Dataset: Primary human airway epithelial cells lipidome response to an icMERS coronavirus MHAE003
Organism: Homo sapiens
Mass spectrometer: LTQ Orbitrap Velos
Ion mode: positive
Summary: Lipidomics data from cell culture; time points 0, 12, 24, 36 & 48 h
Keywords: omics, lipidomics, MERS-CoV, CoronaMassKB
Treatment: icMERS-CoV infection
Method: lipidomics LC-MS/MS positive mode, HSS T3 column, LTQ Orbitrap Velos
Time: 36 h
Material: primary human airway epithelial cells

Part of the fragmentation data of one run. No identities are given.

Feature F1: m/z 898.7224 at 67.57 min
1. 184.1026   1000
2. 504.6025   45
3. 578.8628   51
4. 603.8525   93
5. 604.8032   111
6. 614.7935   62
7. 615.6976   310
8. 616.7007   481
9. 634.7928   60
10. 641.7408   181
11. 642.7921   116
12. 713.8583   242
13. 839.0817   58
14. 840.0654   73
15. 840.9709   99
16. 880.0637   233
17. 881.0781   479
18. 882.0363   148

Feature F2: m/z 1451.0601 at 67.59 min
1. 573.6998   123
2. 575.7679   188
3. 576.7447   243
4. 601.7817   225
5. 602.8398   225
6. 603.8279   97
7. 604.7292   140
8. 847.8397   311
9. 848.8052   201
10. 849.7231   712
11. 850.7142   564
12. 855.7548   213
13. 873.7955   264
14. 874.7275   165
15. 875.7295   1000
16. 876.7633   781
17. 877.7959   263
18. 878.8140   204

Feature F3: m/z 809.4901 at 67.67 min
1. 340.2000   138
2. 418.5080   23
3. 435.0167   65
4. 435.6623   1000
5. 436.4435   23
6. 749.7993   19
7. 750.8557   18
8. 753.8439   16
9. 791.2473   39
10. 792.0546   98
11. 792.7933   226

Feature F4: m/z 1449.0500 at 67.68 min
1. 602.6084   242
2. 822.8621   176
3. 827.7682   214
4. 828.7877   163
5. 847.6628   398
6. 848.7729   189
7. 850.8792   265
8. 853.7106   617
9. 854.8420   386
10. 855.9430   271
11. 856.7599   184
12. 871.7799   254
13. 872.8846   278
14. 873.8679   1000
15. 874.9924   444
16. 875.8931   215
17. 876.8218   402
18. 1449.0640   560

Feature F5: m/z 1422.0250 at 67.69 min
1. 548.7144   138
2. 573.7469   416
3. 574.7615   124
4. 575.7645   227
5. 576.6128   193
6. 601.7531   109
7. 602.7317   108
8. 819.8477   104
9. 822.7244   209
10. 846.9464   204
11. 847.7577   766
12. 848.7626   734
13. 849.7054   1000
14. 850.7213   703
15. 875.9874   103
16. 876.7826   385
17. 1404.9086   274
18. 1405.7400   113

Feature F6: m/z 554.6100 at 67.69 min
1. 268.3006   21
2. 269.3039   24
3. 282.3163   35
4. 283.3198   42
5. 296.3319   748
6. 297.3351   1000
7. 298.3386   132
8. 300.3265   90
9. 301.3300   115
10. 302.3329   16
11. 324.3631   19
12. 325.3665   29
13. 353.3981   13
14. 535.6016   389
15. 536.6057   126
16. 554.6154   644

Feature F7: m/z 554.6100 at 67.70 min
1. 298.2524   18
2. 535.9951   1000
3. 536.8481   52

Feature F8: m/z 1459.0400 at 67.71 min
1. 574.8347   548
2. 717.7599   354
3. 760.9517   386
4. 853.8451   740
5. 855.9550   352
6. 864.7656   365
7. 872.8970   755
8. 879.6019   416
9. 880.9265   608
10. 926.2552   466
11. 1035.7061   407
12. 1278.0687   466
13. 1285.0383   405
14. 1353.8319   953
15. 1370.4639   328
16. 1427.4625   1000
17. 1440.9841   648
18. 1441.8289   471

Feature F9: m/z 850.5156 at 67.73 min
1. 537.7720   44
2. 563.9194   67
3. 575.6287   83
4. 576.6979   1000
5. 577.7332   114
6. 607.8636   48
7. 737.8953   59
8. 760.8463   48
9. 790.9877   94
10. 791.9062   158
11. 794.1912   96
12. 807.6218   68
13. 814.9624   52
14. 816.0903   83
15. 832.0219   136
16. 833.0029   443
17. 834.0466   102
18. 841.8920   51

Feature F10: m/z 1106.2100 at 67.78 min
1. 296.3310   38
2. 297.3339   25
3. 534.5938   10
4. 535.6019   12
5. 552.6075   482
6. 553.6108   1000
7. 554.6141   482

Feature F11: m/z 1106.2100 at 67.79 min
1. 552.8501   493
2. 553.8008   1000
3. 554.7548   473
4. 555.4811   24

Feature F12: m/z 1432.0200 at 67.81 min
1. 353.2603   165
2. 550.9116   176
3. 577.7157   226
4. 609.0170   167
5. 825.7825   142
6. 846.0530   156
7. 851.6421   530
8. 852.8916   522
9. 853.8562   1000
10. 854.8748   871
11. 855.9034   492
12. 871.7194   187
13. 885.8054   228
14. 1015.3280   188
15. 1047.1349   157
16. 1371.0031   272
17. 1393.1144   276
18. 1400.5797   188

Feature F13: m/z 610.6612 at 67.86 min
1. 149.0453   182
2. 167.0542   51
3. 221.0848   265
4. 239.0945   194
5. 281.0516   118
6. 285.0107   332
7. 296.3306   70
8. 297.3357   103
9. 299.0629   200
10. 344.9763   91
11. 352.3907   77
12. 353.3950   70
13. 355.0696   1000
14. 356.0709   222
15. 400.9845   106
16. 415.0368   90
17. 418.9939   82
18. 591.6650   226

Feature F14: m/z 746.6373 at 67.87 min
1. 184.1633   95
2. 552.8214   1000
3. 553.8063   24
4. 604.9069   13
5. 605.7638   231
6. 728.0017   37
7. 729.0432   103
8. 730.0657   16

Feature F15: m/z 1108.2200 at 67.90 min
1. 140.0632   34
2. 166.9975   35
3. 185.2352   38
4. 238.2307   35
5. 332.6749   39
6. 363.0720   37
7. 472.7412   37
8. 552.6092   174
9. 553.6106   711
10. 554.6142   1000
11. 555.6164   683
12. 556.6195   166
13. 599.4313   42
14. 624.0805   39
15. 625.4422   43
16. 720.4401   51
17. 1007.7653   36
18. 1018.8824   40

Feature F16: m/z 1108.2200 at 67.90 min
1. 552.8236   183
2. 553.8104   675
3. 554.8105   1000
4. 555.8069   680
5. 556.8156   159

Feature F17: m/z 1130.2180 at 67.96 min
1. 501.6557   20
2. 524.7211   24
3. 526.6354   31
4. 543.6749   27
5. 545.4105   14
6. 552.8115   767
7. 553.8670   111
8. 554.8412   18
9. 569.6315   13
10. 571.7186   23
11. 576.8472   22
12. 577.8422   61
13. 578.8522   1000
14. 579.8170   28
15. 581.1538   19
16. 1070.1718   15
17. 1112.3652   72
18. 1113.2075   19

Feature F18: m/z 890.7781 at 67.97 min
1. 545.8098   50
2. 571.7469   93
3. 573.7799   39
4. 575.7764   111
5. 577.7407   540
6. 589.7521   67
7. 591.7146   983
8. 601.7864   49
9. 603.8115   175
10. 617.7490   476
11. 619.8347   109
12. 645.8579   41
13. 803.8911   52
14. 856.1039   169
15. 872.4872   68
16. 873.4124   278
17. 874.0579   1000
18. 874.6711   48

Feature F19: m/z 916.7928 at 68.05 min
1. 549.7209   58
2. 575.7751   108
3. 577.8339   70
4. 578.8208   29
5. 579.7883   26
6. 591.7648   64
7. 597.7520   50
8. 603.7443   487
9. 617.7422   922
10. 619.6714   63
11. 643.7648   117
12. 645.7994   102
13. 829.7917   46
14. 881.8812   127
15. 898.2046   55
16. 899.2247   263
17. 900.0490   1000
18. 900.8108   28

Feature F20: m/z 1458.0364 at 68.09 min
1. 601.3737   275
2. 605.7665   280
3. 851.7483   387
4. 852.7692   377
5. 853.7252   944
6. 854.7347   285
7. 855.8574   638
8. 863.7609   429
9. 865.6398   334
10. 878.5978   664
11. 879.7620   1000
12. 880.8447   883
13. 881.8973   349
14. 1395.9796   287
15. 1398.2480   276
16. 1422.2067   358
17. 1439.3717   330
18. 1440.5507   665

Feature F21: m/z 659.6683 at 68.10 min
1. 435.6889   89
2. 463.7137   70
3. 491.6673   92
4. 505.7746   73
5. 519.7187   58
6. 533.7139   59
7. 547.7684   58
8. 561.8130   74
9. 571.8141   51
10. 575.8032   62
11. 589.9000   68
12. 601.7260   71
13. 603.8541   72
14. 613.9730   63
15. 623.9183   97
16. 640.9515   50
17. 641.8950   1000
18. 642.8605   57

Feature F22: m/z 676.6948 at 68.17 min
1. 264.3177   41
2. 364.3772   96
3. 603.7868   184
4. 604.8118   191
5. 616.9394   50
6. 618.8867   50
7. 620.9028   72
8. 630.9438   47
9. 631.9335   45
10. 634.7548   63
11. 640.8181   95
12. 641.8444   130
13. 643.8646   184
14. 644.8535   174
15. 648.9659   112
16. 657.8279   194
17. 658.8903   1000
18. 659.8326   982

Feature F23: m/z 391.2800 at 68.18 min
1. 71.0672   84
2. 113.1334   288
3. 149.0578   861
4. 149.9873   13
5. 167.0996   211
6. 197.0921   10
7. 261.2037   181
8. 279.2236   1000
9. 306.3049   13
10. 331.3541   10
11. 333.2919   16
12. 334.2948   14
13. 373.4282   88
14. 374.4017   20

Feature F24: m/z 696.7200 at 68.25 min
1. 427.6772   124
2. 440.7108   162
3. 551.8672   60
4. 579.9438   73
5. 626.0110   67
6. 633.9940   92
7. 636.8162   78
8. 638.9852   79
9. 640.0154   64
10. 643.8604   93
11. 650.9806   60
12. 653.6589   62
13. 661.3478   87
14. 662.0673   92
15. 662.9691   67
16. 677.9957   334
17. 678.9442   1000
18. 679.9429   220

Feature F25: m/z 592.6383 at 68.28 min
1. 574.8398   1000

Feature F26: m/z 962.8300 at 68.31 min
1. 605.8319   217
2. 606.7512   68
3. 607.7590   87
4. 643.7767   298
5. 645.8587   131
6. 680.8386   68
7. 822.0599   80
8. 903.1338   64
9. 905.1869   67
10. 910.1350   253
11. 912.1643   787
12. 926.3501   62
13. 927.1608   211
14. 928.0476   809
15. 929.0781   65
16. 944.2866   139
17. 945.1458   1000
18. 946.1119   698

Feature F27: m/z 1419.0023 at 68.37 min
1. 523.8775   195
2. 734.8172   212
3. 771.9933   220
4. 798.0870   228
5. 825.8518   339
6. 832.9170   283
7. 839.8016   180
8. 843.7828   247
9. 844.7886   697
10. 845.8527   238
11. 854.7169   794
12. 871.8254   839
13. 872.7966   1000
14. 1102.2565   226
15. 1372.8752   346
16. 1400.5004   434
17. 1401.6068   247
18. 1403.8485   265

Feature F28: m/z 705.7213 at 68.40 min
1. 184.1299   169
2. 398.6724   65
3. 574.8258   68
4. 579.7160   68
5. 580.5264   28
6. 629.7328   39
7. 644.9470   31
8. 645.8643   74
9. 646.7595   39
10. 647.7455   44
11. 649.8820   30
12. 663.8923   31
13. 668.8364   34
14. 669.9782   102
15. 673.9896   37
16. 686.9445   259
17. 687.9268   1000
18. 688.8581   144

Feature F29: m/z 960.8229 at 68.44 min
1. 303.3102   31
2. 605.7834   512
3. 641.7446   150
4. 643.7987   183
5. 659.8303   29
6. 679.9386   32
7. 901.2081   29
8. 902.8983   44
9. 908.1666   335
10. 909.1630   32
11. 910.0961   258
12. 924.2952   44
13. 926.0504   954
14. 927.1023   45
15. 942.2166   71
16. 943.2100   490
17. 944.1205   1000
18. 944.9874   27

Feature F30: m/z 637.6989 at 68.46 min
1. 352.7054   44
2. 577.8514   46
3. 579.7526   63
4. 581.5595   285
5. 590.9449   64
6. 591.9276   40
7. 596.0149   71
8. 602.8672   176
9. 605.8899   80
10. 607.9356   68
11. 609.9741   59
12. 618.9377   378
13. 619.9198   1000
14. 620.8447   251

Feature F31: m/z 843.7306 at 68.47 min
1. 184.1404   836
2. 392.4492   253
3. 393.4296   176
4. 452.6610   116
5. 545.6805   106
6. 546.7308   211
7. 547.7355   94
8. 548.7004   102
9. 571.8368   109
10. 572.6903   232
11. 573.7444   135
12. 574.7960   177
13. 600.7857   77
14. 658.8500   622
15. 784.0822   75
16. 825.1562   129
17. 826.0687   1000
18. 827.0055   690

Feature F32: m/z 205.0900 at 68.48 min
1. 88.8972   21
2. 89.8714   22
3. 93.0749   13
4. 95.1190   32
5. 97.1266   32
6. 101.1235   27
7. 149.1605   1000
8. 161.1754   43
9. 164.1646   191
10. 165.9285   19
11. 170.8595   61
12. 177.1396   47
13. 184.8515   16
14. 187.2206   429
15. 188.1663   97
16. 195.9222   52
17. 198.8474   11

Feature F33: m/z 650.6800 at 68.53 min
1. 95.0857   46
2. 97.1013   22
3. 109.1012   38
4. 111.1171   21
5. 123.1171   22
6. 254.2847   34
7. 282.3155   22
8. 295.3000   129
9. 310.3473   23
10. 323.3307   112
11. 326.3407   77
12. 327.3455   83
13. 328.3541   33
14. 356.3899   42
15. 366.3731   23
16. 592.6395   458
17. 632.6711   456
18. 650.6708   1000

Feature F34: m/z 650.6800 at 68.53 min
1. 478.7788   13
2. 536.8708   18
3. 590.6518   27
4. 591.9202   30
5. 592.8857   1000
6. 593.7216   30
7. 594.7034   22
8. 597.9128   14
9. 604.9821   17
10. 606.0169   11
11. 614.8803   20
12. 615.9666   68
13. 622.0240   37
14. 622.9904   11
15. 631.9250   53
16. 632.9178   560
17. 633.8704   173

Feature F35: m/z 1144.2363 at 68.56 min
1. 529.7627   103
2. 552.7598   158
3. 556.6534   192
4. 557.4863   128
5. 578.8639   119
6. 582.6746   81
7. 583.6627   85
8. 592.8661   429
9. 788.8186   133
10. 806.1537   91
11. 891.6543   161
12. 892.6951   134
13. 921.0365   95
14. 1070.2185   84
15. 1083.7617   139
16. 1126.3628   244
17. 1127.6362   120
18. 1144.2200   1000

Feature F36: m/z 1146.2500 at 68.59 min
1. 487.6931   44
2. 529.7290   58
3. 533.6217   60
4. 552.8785   361
5. 559.8267   59
6. 561.7062   200
7. 566.8566   58
8. 580.8369   50
9. 585.7571   78
10. 593.9299   91
11. 594.8323   379
12. 608.8433   56
13. 906.0619   56
14. 1074.3802   122
15. 1097.4220   56
16. 1114.2462   1000
17. 1128.3092   136
18. 1129.5450   48

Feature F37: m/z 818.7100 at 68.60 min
1. 520.6222   200
2. 521.6281   276
3. 545.7079   99
4. 546.6558   301
5. 547.6783   551
6. 548.6686   624
7. 549.6573   732
8. 573.7150   145
9. 574.6756   247
10. 575.6796   346
11. 576.6901   148
12. 577.6948   162
13. 602.7236   157
14. 603.7068   224
15. 633.7951   208
16. 783.9299   191
17. 801.0621   164
18. 801.9408   1000

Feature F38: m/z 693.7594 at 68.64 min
1. 424.7090   52
2. 552.9050   179
3. 592.8997   180
4. 594.8222   72
5. 595.8967   50
6. 633.9381   95
7. 635.0375   75
8. 635.8791   83
9. 637.7829   43
10. 647.0073   69
11. 648.0502   68
12. 649.2177   59
13. 657.8409   72
14. 658.9211   162
15. 663.0306   45
16. 675.0175   391
17. 675.9255   1000
18. 676.9010   525

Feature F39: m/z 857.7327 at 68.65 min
1. 184.1363   240
2. 537.7041   53
3. 538.6969   124
4. 552.8278   51
5. 601.7598   126
6. 717.0061   176
7. 745.8534   100
8. 772.8530   69
9. 798.0723   197
10. 799.0475   50
11. 799.9430   106
12. 801.1023   47
13. 801.9065   621
14. 812.2140   50
15. 822.1758   82
16. 839.1450   205
17. 840.0831   1000
18. 841.0443   148

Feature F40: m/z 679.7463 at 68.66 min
1. 410.6625   43
2. 428.6872   31
3. 583.7588   33
4. 590.9780   47
5. 593.0388   61
6. 593.9069   453
7. 602.0215   26
8. 605.0185   37
9. 605.8758   73
10. 619.5035   27
11. 620.4216   28
12. 624.9101   91
13. 627.9667   84
14. 645.0082   40
15. 645.9634   303
16. 662.1113   193
17. 662.9863   1000
18. 663.9541   585

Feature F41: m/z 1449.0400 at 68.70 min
1. 828.6610   225
2. 845.7557   341
3. 847.7595   403
4. 848.8195   205
5. 853.6168   281
6. 854.7433   453
7. 855.7521   589
8. 871.7888   876
9. 872.8054   1000
10. 873.7472   908
11. 874.8074   831
12. 875.8625   746
13. 876.7479   203
14. 884.7161   212
15. 899.8658   288
16. 901.7191   216
17. 1400.2517   206
18. 1431.6400   248

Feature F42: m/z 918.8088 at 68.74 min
1. 577.7519   532
2. 591.6929   59
3. 599.7721   77
4. 603.8093   99
5. 604.8098   28
6. 605.7788   66
7. 617.8474   103
8. 618.8438   48
9. 619.7623   743
10. 621.7556   35
11. 645.7828   431
12. 647.8468   47
13. 859.1661   43
14. 860.0248   43
15. 883.8907   91
16. 900.1661   63
17. 901.3489   257
18. 902.0800   1000

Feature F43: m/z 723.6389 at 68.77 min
1. 578.9535   103
2. 592.9645   79
3. 596.7189   142
4. 597.6314   139
5. 599.7207   193
6. 606.8748   169
7. 625.8327   197
8. 663.0419   96
9. 664.8975   76
10. 666.0555   126
11. 667.9308   143
12. 679.7567   107
13. 680.7126   96
14. 687.1069   100
15. 688.9225   76
16. 705.0007   492
17. 705.9316   1000
18. 706.8591   427

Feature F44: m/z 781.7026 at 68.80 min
1. 391.4680   71
2. 407.6583   79
3. 495.7167   63
4. 497.6645   109
5. 510.6661   67
6. 521.6345   83
7. 536.6769   97
8. 650.9481   129
9. 665.0013   159
10. 721.7273   94
11. 722.7281   185
12. 723.8792   129
13. 724.8792   100
14. 725.8444   1000
15. 746.8538   347
16. 763.0784   138
17. 763.9421   512
18. 764.8970   216

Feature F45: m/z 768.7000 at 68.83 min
1. 498.4233   15
2. 521.6283   289
3. 522.6441   853
4. 523.6366   1000
5. 524.6575   33
6. 525.6334   35
7. 549.7136   86
8. 550.6873   339
9. 551.6758   395
10. 552.7708   13
11. 578.7672   27
12. 579.7794   44
13. 627.8066   23
14. 709.6986   20
15. 725.5576   19
16. 750.0157   29
17. 750.8993   72
18. 751.9080   274

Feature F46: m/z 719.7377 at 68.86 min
1. 184.0928   82
2. 383.3271   48
3. 525.8021   85
4. 577.7307   60
5. 578.7230   569
6. 659.1061   80
7. 659.8925   140
8. 660.8867   76
9. 662.8809   92
10. 663.8365   132
11. 672.9756   68
12. 683.8992   157
13. 684.9636   111
14. 686.8867   46
15. 688.1010   45
16. 700.9672   393
17. 701.9155   1000
18. 702.9808   379

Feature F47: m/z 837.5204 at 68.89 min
1. 340.1675   228
2. 349.6964   30
3. 444.7874   33
4. 445.6829   1000
5. 464.3879   31
6. 465.0056   16
7. 552.3947   20
8. 608.8412   23
9. 654.9177   24
10. 777.9569   150
11. 778.9193   239
12. 779.9576   37
13. 780.9800   100
14. 781.9775   82
15. 794.0638   21
16. 818.6609   67
17. 820.1567   224
18. 820.8087   163

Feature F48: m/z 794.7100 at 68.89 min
1. 493.5938   119
2. 521.6400   250
3. 522.6625   858
4. 523.6497   1000
5. 524.6907   32
6. 547.6803   101
7. 548.6765   366
8. 549.6711   472
9. 550.6877   59
10. 551.6534   79
11. 575.6772   39
12. 576.7289   212
13. 577.7144   356
14. 604.7422   21
15. 605.7200   40
16. 738.8496   106
17. 777.2639   53
18. 777.9473   407

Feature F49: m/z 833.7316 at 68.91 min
1. 355.3396   162
2. 356.3146   151
3. 535.7302   125
4. 576.7645   129
5. 577.7536   148
6. 578.8873   138
7. 581.6940   165
8. 648.9584   143
9. 709.8798   204
10. 774.0995   311
11. 775.0188   130
12. 775.9675   163
13. 777.7753   142
14. 798.2098   241
15. 799.0040   147
16. 815.2830   399
17. 816.1166   1000
18. 817.0979   700

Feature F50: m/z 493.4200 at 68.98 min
1. 123.1066   385
2. 135.1728   527
3. 137.1742   322
4. 155.1598   715
5. 167.1700   76
6. 173.2244   107
7. 177.1660   123
8. 209.2499   621
9. 258.1962   90
10. 285.3452   1000
11. 313.3886   294
12. 434.7554   177
13. 437.3712   151
14. 448.7291   122
15. 451.6640   153
16. 457.6793   297
17. 474.7178   359
18. 476.6906   239

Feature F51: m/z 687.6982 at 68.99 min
1. 379.4381   68
2. 491.6557   94
3. 505.7030   116
4. 519.7034   99
5. 533.7023   102
6. 547.7171   107
7. 555.8928   73
8. 561.7898   117
9. 575.7343   60
10. 585.9288   55
11. 589.7354   72
12. 603.8306   96
13. 617.8624   77
14. 629.8094   67
15. 631.8232   55
16. 651.8982   103
17. 668.9730   65
18. 669.9314   1000

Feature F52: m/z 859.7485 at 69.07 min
1. 577.9146   116
2. 602.9139   102
3. 607.5355   120
4. 674.9281   400
5. 718.9872   295
6. 772.6622   147
7. 786.0579   135
8. 799.1135   99
9. 800.1603   370
10. 801.2041   100
11. 802.0918   146
12. 803.1063   106
13. 804.0078   101
14. 824.1061   168
15. 825.0699   110
16. 841.3312   488
17. 842.1027   1000
18. 843.0848   436

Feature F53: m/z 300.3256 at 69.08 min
1. 141.9646   78
2. 155.1914   332
3. 169.1970   96
4. 222.2695   114
5. 232.7783   92
6. 234.9273   102
7. 243.1224   83
8. 259.2576   398
9. 266.1928   240
10. 268.2697   145
11. 274.0262   224
12. 283.7872   1000
13. 287.2036   328

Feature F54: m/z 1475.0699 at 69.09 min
1. 575.8056   183
2. 603.8530   76
3. 604.7360   81
4. 853.6831   563
5. 854.6746   234
6. 863.1252   71
7. 871.7728   859
8. 872.7908   553
9. 873.7415   86
10. 874.8617   91
11. 878.9055   86
12. 881.8485   643
13. 882.7661   420
14. 899.8528   1000
15. 900.8325   480
16. 1192.2529   105
17. 1220.9167   117
18. 1457.6757   102

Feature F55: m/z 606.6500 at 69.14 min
1. 587.9219   232
2. 588.8570   1000
3. 589.7941   403

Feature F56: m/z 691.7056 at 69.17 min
1. 550.7861   356
2. 578.9634   49
3. 632.0015   59
4. 632.8733   47
5. 633.9169   70
6. 635.6757   136
7. 645.0309   38
8. 645.9906   34
9. 648.9883   39
10. 649.9852   42
11. 655.0851   69
12. 655.9197   164
13. 659.9140   42
14. 663.0234   26
15. 663.9810   38
16. 672.9410   269
17. 673.9393   1000
18. 674.9468   270

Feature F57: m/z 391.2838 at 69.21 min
1. 113.1409   380
2. 149.0760   942
3. 149.8886   57
4. 167.0711   215
5. 167.9541   13
6. 237.1610   10
7. 259.7648   20
8. 261.1488   232
9. 277.8093   12
10. 279.2510   1000
11. 333.3419   19
12. 363.4108   11
13. 374.4614   14

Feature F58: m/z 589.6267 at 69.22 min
1. 151.1929   102
2. 379.6590   101
3. 421.7109   118
4. 435.6704   134
5. 445.6805   39
6. 449.7885   88
7. 463.6676   116
8. 477.6850   132
9. 487.7854   36
10. 491.7798   105
11. 505.8328   109
12. 519.8367   92
13. 531.7418   45
14. 533.8015   60
15. 553.8029   55
16. 570.8925   41
17. 571.8279   1000
18. 572.8187   85

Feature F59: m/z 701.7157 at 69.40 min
1. 267.2655   71
2. 295.3569   65
3. 337.4066   73
4. 463.6750   59
5. 477.7584   64
6. 491.6782   76
7. 505.7199   56
8. 519.5897   89
9. 533.8077   69
10. 547.6615   69
11. 561.8237   55
12. 575.8312   67
13. 631.9243   70
14. 643.8358   82
15. 666.0165   104
16. 683.0542   78
17. 683.9724   1000
18. 684.9456   84

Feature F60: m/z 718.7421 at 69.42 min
1. 184.1413   33
2. 524.8312   39
3. 574.9402   23
4. 577.7165   281
5. 603.8394   15
6. 658.9783   19
7. 660.9017   19
8. 661.9225   18
9. 662.8956   33
10. 672.8103   14
11. 683.0750   33
12. 683.9764   97
13. 686.0118   31
14. 687.0337   27
15. 700.0013   79
16. 700.9819   256
17. 701.9249   1000
18. 702.8846   21

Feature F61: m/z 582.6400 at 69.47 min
1. 352.6522   39
2. 563.9882   1000
3. 564.8438   58

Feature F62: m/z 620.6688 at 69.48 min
1. 522.7051   110
2. 602.7927   1000
3. 603.8090   693

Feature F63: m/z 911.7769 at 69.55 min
1. 577.8080   109
2. 599.9999   101
3. 629.8436   137
4. 655.7893   78
5. 659.9094   289
6. 818.9833   111
7. 827.0502   130
8. 832.7261   188
9. 848.9443   264
10. 852.2029   376
11. 854.2167   214
12. 864.8387   365
13. 876.4130   98
14. 879.0502   120
15. 880.0300   132
16. 893.3909   246
17. 894.2145   1000
18. 895.1411   226

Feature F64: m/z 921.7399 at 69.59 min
1. 552.9359   119
2. 575.7581   177
3. 576.8060   232
4. 599.7499   254
5. 600.6875   292
6. 601.8363   336
7. 602.8392   360
8. 622.8177   146
9. 623.8197   108
10. 624.8671   200
11. 625.7560   106
12. 626.8976   116
13. 862.0863   166
14. 863.0736   95
15. 887.0402   157
16. 903.1515   148
17. 904.1328   376
18. 905.0337   1000

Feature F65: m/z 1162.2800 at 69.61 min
1. 296.3305   10
2. 297.3361   12
3. 324.3631   14
4. 325.3653   10
5. 563.6329   14
6. 580.6391   490
7. 581.6420   1000
8. 582.6454   520

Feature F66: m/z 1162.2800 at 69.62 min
1. 580.9080   526
2. 581.8441   1000
3. 582.8280   531

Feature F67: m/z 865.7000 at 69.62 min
1. 95.0859   33
2. 109.1012   32
3. 121.1008   16
4. 123.1165   23
5. 135.1167   24
6. 149.1324   29
7. 163.1488   20
8. 175.1480   15
9. 177.1648   19
10. 189.1629   16
11. 196.0731   50
12. 197.0807   697
13. 198.0840   209
14. 199.0853   27
15. 237.1113   23
16. 682.6519   21
17. 834.6829   16
18. 865.6970   1000

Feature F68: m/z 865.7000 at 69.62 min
1. 197.2285   1000
2. 198.1943   304
3. 613.7994   208
4. 654.9006   169
5. 667.9849   181
6. 668.9471   334
7. 670.0245   320
8. 681.8540   169
9. 714.8632   152
10. 715.8702   157
11. 741.9103   215
12. 769.9633   164
13. 782.9397   197
14. 783.8827   467
15. 806.9087   255
16. 833.9445   614
17. 835.0472   256
18. 848.0602   346

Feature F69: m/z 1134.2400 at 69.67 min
1. 296.3302   56
2. 297.3346   32
3. 325.3687   17
4. 534.6010   10
5. 535.6034   22
6. 552.6075   468
7. 553.6106   960
8. 554.6140   447
9. 563.6330   18
10. 580.6390   449
11. 581.6417   1000
12. 582.6453   465

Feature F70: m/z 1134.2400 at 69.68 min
1. 552.8165   485
2. 553.8146   964
3. 554.8062   476
4. 580.8553   496
5. 581.8636   1000
6. 582.8426   549
7. 583.7429   17

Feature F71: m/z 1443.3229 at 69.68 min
1. 726.4612   257
2. 795.9586   296
3. 832.7383   239
4. 843.8331   482
5. 861.2086   217
6. 864.2715   1000
7. 865.1475   269
8. 867.7181   225
9. 871.7966   320
10. 893.7147   206
11. 897.9131   220
12. 1193.0038   201
13. 1287.7534   215
14. 1296.2556   213
15. 1333.0275   203
16. 1343.4485   224
17. 1407.4150   237
18. 1426.7023   903

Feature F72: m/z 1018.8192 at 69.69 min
1. 458.4725   182
2. 600.7772   129
3. 601.8179   170
4. 735.2771   222
5. 762.8892   150
6. 786.3096   148
7. 846.2490   171
8. 878.1752   755
9. 887.0315   166
10. 933.2472   168
11. 934.2344   129
12. 959.1768   178
13. 960.3621   130
14. 962.1696   138
15. 985.1318   175
16. 1000.5603   1000
17. 1001.5151   752
18. 1002.6501   196

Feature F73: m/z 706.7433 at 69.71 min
1. 167.1736   16
2. 184.0443   37
3. 549.8094   15
4. 613.9885   15
5. 622.9391   13
6. 632.9485   38
7. 653.9320   126
8. 671.8903   1000
9. 672.6630   40
10. 688.1064   43
11. 688.9882   175
12. 689.9382   294

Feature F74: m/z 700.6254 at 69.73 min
1. 537.7937   12
2. 554.8618   14
3. 580.8642   19
4. 581.8963   159
5. 582.8445   509
6. 583.8762   222
7. 642.9261   25
8. 681.9481   64
9. 683.0043   145
10. 683.8104   1000
11. 684.7587   16
